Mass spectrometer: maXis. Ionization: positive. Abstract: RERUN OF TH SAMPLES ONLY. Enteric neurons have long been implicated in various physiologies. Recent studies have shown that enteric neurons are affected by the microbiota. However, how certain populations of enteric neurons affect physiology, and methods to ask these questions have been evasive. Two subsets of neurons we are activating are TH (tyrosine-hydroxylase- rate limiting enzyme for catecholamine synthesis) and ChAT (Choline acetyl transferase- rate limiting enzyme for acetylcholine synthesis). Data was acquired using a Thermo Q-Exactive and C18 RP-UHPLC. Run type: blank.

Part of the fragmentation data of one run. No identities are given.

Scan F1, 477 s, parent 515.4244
137.008 0.14
171.014 0.28
212.143 0.11
221.148 0.41
224.135 0.10
233.139 0.21
239.112 0.12
242.145 0.37
251.150 0.10
350.274 0.22
350.775 0.13
359.280 0.64
359.780 0.32
368.285 1.00
368.787 0.53
369.284 0.21
512.361 0.12
513.370 0.37

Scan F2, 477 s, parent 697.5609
173.131 0.29
188.028 0.14
197.076 0.12
213.005 0.14
229.001 0.13
369.277 0.34
393.297 0.54
394.299 0.62
395.299 0.11
432.211 0.20
455.296 1.00
456.297 0.39
457.298 0.16
581.306 0.17
624.319 0.17
625.329 0.20
695.535 0.11
697.551 0.26

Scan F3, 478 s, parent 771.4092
179.000 0.02
194.994 0.01
197.012 0.02
210.990 0.01
213.005 0.02
229.004 0.03
369.275 0.01
393.295 0.04
399.207 0.02
403.317 0.02
405.345 0.02
429.277 0.01
435.271 0.01
441.299 0.01
769.405 0.02
769.496 0.03
769.668 0.11
771.404 1.00

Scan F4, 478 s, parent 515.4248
153.003 0.11
155.018 0.10
171.013 0.24
212.144 0.12
221.149 0.41
233.140 0.18
242.145 0.41
251.149 0.16
350.273 0.15
359.279 0.71
359.782 0.40
360.282 0.10
368.284 1.00
368.786 0.54
369.283 0.22
512.361 0.20
513.302 0.09
513.367 0.38

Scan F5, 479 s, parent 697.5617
173.131 0.27
188.029 0.15
197.078 0.15
229.001 0.21
329.170 0.15
369.274 0.22
373.195 0.17
393.296 0.63
394.300 0.82
395.301 0.16
432.209 0.39
455.296 1.00
456.300 0.29
581.304 0.19
608.331 0.15
624.325 0.32
695.541 0.16
697.553 0.34

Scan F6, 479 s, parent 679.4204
348.322 0.17
349.327 0.05
350.275 0.14
350.777 0.07
351.285 0.20
353.283 0.83
354.286 0.07
359.280 0.53
359.781 0.30
360.281 0.14
368.285 0.84
368.786 0.45
369.286 0.18
369.784 0.05
393.296 0.19
394.299 0.13
677.399 0.12
679.415 1.00

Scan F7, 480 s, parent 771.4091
179.000 0.03
194.994 0.04
197.011 0.06
210.989 0.02
213.006 0.03
229.001 0.05
247.012 0.03
369.275 0.02
393.297 0.10
394.298 0.02
399.211 0.03
403.317 0.04
405.337 0.03
441.292 0.03
769.407 0.03
769.483 0.04
769.669 0.18
771.406 1.00

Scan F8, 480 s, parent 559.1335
185.015 0.02
217.120 0.02
225.044 0.03
283.264 0.02
287.111 0.04
289.103 0.02
299.058 0.02
301.058 0.03
357.066 0.02
358.070 0.02
373.148 0.03
407.310 0.02
469.276 0.03
556.331 0.02
556.403 0.06
557.326 0.06
557.389 0.09
559.128 1.00

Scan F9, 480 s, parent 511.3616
212.143 0.07
221.033 0.07
221.148 0.12
233.139 0.12
242.144 0.11
310.313 0.10
327.172 0.07
333.158 0.08
359.279 0.28
359.779 0.07
368.284 0.37
368.788 0.10
393.296 0.11
483.290 0.08
508.581 0.61
509.340 0.09
509.581 0.35
511.359 1.00

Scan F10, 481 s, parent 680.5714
221.148 0.08
348.323 0.13
349.325 0.05
350.276 0.14
350.777 0.06
351.285 0.32
352.289 0.08
353.283 1.00
354.286 0.17
358.281 0.05
359.280 0.46
359.780 0.21
360.280 0.10
368.285 0.73
368.786 0.38
369.287 0.14
369.784 0.05
393.297 0.05

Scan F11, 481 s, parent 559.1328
137.008 0.02
221.032 0.02
224.065 0.03
229.003 0.02
231.149 0.02
239.111 0.01
287.110 0.08
311.296 0.02
315.144 0.02
355.072 0.02
356.067 0.02
357.065 0.04
469.282 0.02
501.380 0.02
556.389 0.05
557.323 0.03
557.397 0.09
559.128 1.00

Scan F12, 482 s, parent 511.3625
221.033 0.06
221.149 0.10
233.142 0.07
242.145 0.10
251.150 0.07
310.309 0.08
333.158 0.06
350.274 0.07
359.280 0.18
359.782 0.07
368.284 0.36
368.786 0.09
387.258 0.05
393.295 0.05
508.580 0.53
509.347 0.06
509.585 0.29
511.359 1.00
